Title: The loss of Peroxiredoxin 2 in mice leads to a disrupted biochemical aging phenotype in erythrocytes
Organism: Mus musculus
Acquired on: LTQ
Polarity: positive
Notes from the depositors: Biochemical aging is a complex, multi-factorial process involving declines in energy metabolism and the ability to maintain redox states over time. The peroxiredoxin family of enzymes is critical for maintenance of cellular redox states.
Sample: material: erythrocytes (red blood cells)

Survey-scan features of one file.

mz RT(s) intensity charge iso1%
427.2 248 1.0e4 - -
411.6 248 4.2e4 - -
270.1 248 3.1e4 - -
286.1 248 2.5e4 - -
238.2 249 1.2e4 - -
373.2 249 1.6e4 - -
408.4 249 1.5e4 - -
413.2 249 1.5e4 - -
338.0 249 1.1e4 - -
410.9 250 3.5e4 - -
363.1 250 1.5e4 - -
946.1 250 1.5e4 - -
311.1 250 1.3e4 - -
362.1 250 1.1e4 - -
621.7 250 1.0e4 - -
374.2 250 1.0e4 - -
303.1 250 1.5e4 - -
276.1 250 1.4e4 - -
368.2 250 1.1e4 - -
331.1 250 2.7e4 - -
409.7 250 1.7e4 - -
342.1 250 1.5e4 - -
255.0 251 4.9e4 - -
406.5 251 1.4e4 - -
605.1 251 1.2e4 - -
320.3 251 1.1e4 - -
423.2 251 1.0e4 - -
405.4 251 3.1e4 - -
404.3 251 1.4e4 - -
308.1 251 1.3e4 - -
611.1 251 1.1e4 - -
194.2 252 5.4e4 - -
315.1 252 2.8e4 - -
253.2 252 2.4e4 - -
389.9 252 2.0e4 - -
326.2 252 1.2e4 - -
388.6 252 9.7e3 - -
144.2 253 1.4e4 - -
379.1 253 1.0e4 - -
403.2 253 9.8e3 - -
332.7 253 1.4e4 - -
593.1 254 4.0e4 - -
374.9 254 1.8e4 - -
341.2 254 1.1e4 - -
651.3 254 1.0e4 - -
665.4 254 9.6e3 - -
594.1 254 3.3e4 - -
590.2 254 1.5e4 - -
380.7 254 1.3e4 - -
424.1 254 1.3e4 - -
439.0 254 1.0e4 - -
669.9 254 2.5e4 - -
413.1 254 1.9e4 - -
383.1 254 9.5e3 - -
359.3 255 6.4e4 1 16
104.2 255 6.3e4 - -
411.4 255 5.4e4 - -
259.2 255 4.6e4 - -
810.9 255 3.9e4 1 69
455.2 255 3.8e4 1 35
329.2 255 3.7e4 - -
271.2 255 3.6e4 - -
410.0 255 2.6e4 - -
450.2 255 2.6e4 1 36
622.2 255 2.5e4 - -
667.8 255 2.4e4 - -
289.2 255 2.3e4 - -
287.1 255 2.3e4 - -
269.1 255 2.3e4 - -
327.0 255 2.3e4 - -
447.4 255 2.1e4 1 35
525.2 255 2.0e4 - -
806.7 255 2.0e4 - -
261.2 255 1.9e4 - -
389.2 255 1.9e4 - -
608.7 255 1.8e4 - -
305.1 255 1.8e4 1 33
414.3 255 1.8e4 - -
373.2 255 1.8e4 - -
428.0 255 1.8e4 - -
433.3 255 1.8e4 1 40
666.6 255 1.8e4 - -
317.2 255 1.5e4 - -
805.4 255 1.5e4 - -
408.2 255 1.5e4 - -
649.8 255 1.4e4 - -
344.1 255 1.3e4 - -
489.5 255 1.3e4 - -
449.1 255 1.3e4 - -
524.1 255 1.2e4 - -
467.0 255 1.2e4 - -
621.2 255 1.2e4 - -
377.5 255 1.2e4 - -
556.2 255 1.2e4 - -
367.3 255 1.1e4 - -
444.1 255 1.1e4 - -
445.4 255 1.1e4 - -
686.3 255 1.1e4 1 58
353.1 255 1.0e4 - -
558.3 255 1.0e4 - -
376.2 255 1.0e4 - -
475.6 255 1.0e4 - -
318.4 255 1.0e4 - -
441.3 255 1.0e4 - -
374.0 255 1.0e4 - -
425.1 255 9.8e3 - -
533.1 255 9.7e3 - -
461.1 255 9.5e3 - -
496.8 255 9.5e3 - -
100.2 255 3.6e4 - -
810.5 255 3.0e4 - -
295.2 255 3.0e4 - -
346.2 255 1.5e4 - -
490.4 255 1.5e4 - -
495.9 255 1.5e4 - -
322.3 255 1.2e4 - -
809.1 255 1.1e4 - -
345.2 255 1.1e4 - -
321.3 255 9.8e3 - -
355.2 256 3.7e4 1 27
157.1 257 4.2e4 - -
390.3 257 3.4e4 - -
282.1 257 1.3e4 - -
175.0 257 5.8e4 - -
372.2 257 1.6e4 - -
521.1 257 1.2e4 - -
664.3 257 1.1e4 1 32
315.1 258 3.3e4 - -
128.2 259 2.1e4 - -
432.5 259 9.9e3 - -
407.6 259 9.7e3 - -
142.1 259 9.5e3 - -
406.7 259 9.4e3 - -
359.2 260 3.1e4 - -
427.1 260 1.4e4 - -
433.3 260 1.4e4 - -
347.2 260 1.3e4 - -
422.4 260 1.2e4 - -
622.3 260 1.2e4 - -
463.9 260 1.1e4 - -
827.5 260 1.1e4 - -
523.7 260 1.1e4 - -
826.7 260 1.0e4 - -
806.3 260 1.0e4 - -
445.1 260 9.9e3 - -
428.1 260 9.6e3 - -
294.1 260 2.0e4 - -
320.0 260 9.7e3 - -
312.1 260 1.3e4 - -
326.3 260 1.3e4 - -
156.2 260 1.3e4 - -
291.1 260 1.3e4 - -
425.4 260 1.0e4 - -
423.2 260 9.9e3 - -
445.2 261 1.1e4 - -
346.8 261 9.5e3 - -
117.1 261 2.0e4 - -
362.0 261 1.8e4 - -
448.2 262 1.1e4 - -
411.7 262 3.4e4 - -
805.3 262 1.6e4 - -
317.9 262 1.5e4 - -
413.1 263 1.8e4 - -
330.8 263 1.2e4 - -
416.4 264 1.1e4 - -
664.4 264 1.1e4 1 25
454.0 265 3.3e4 - -
105.1 265 2.0e4 - -
388.2 265 1.2e4 - -
275.1 265 9.5e3 - -
382.1 265 4.1e4 - -
346.2 265 2.3e4 - -
408.2 266 1.2e4 - -
812.5 266 1.0e4 - -
484.1 266 1.0e4 - -
328.2 267 1.5e4 - -
486.2 267 1.3e4 - -
453.6 267 2.1e4 - -
504.1 267 1.1e4 - -
455.2 267 1.0e4 - -
426.1 268 6.0e4 1 36
315.1 268 2.6e4 - -
456.2 268 2.0e4 1 44
312.3 268 1.1e4 - -
385.2 268 9.8e3 - -
440.1 268 9.7e3 - -
431.3 268 3.2e4 - -
352.2 268 1.3e4 - -
347.1 268 3.5e4 - -
387.3 268 2.8e4 - -
348.1 268 2.2e4 - -
250.3 268 1.4e4 - -
407.7 268 1.3e4 - -
191.1 269 2.8e4 - -
432.3 269 1.1e4 - -
220.0 270 4.0e4 - -
192.0 270 2.7e4 - -
381.4 270 1.1e4 - -
420.2 270 1.2e4 - -
403.3 271 1.1e4 - -
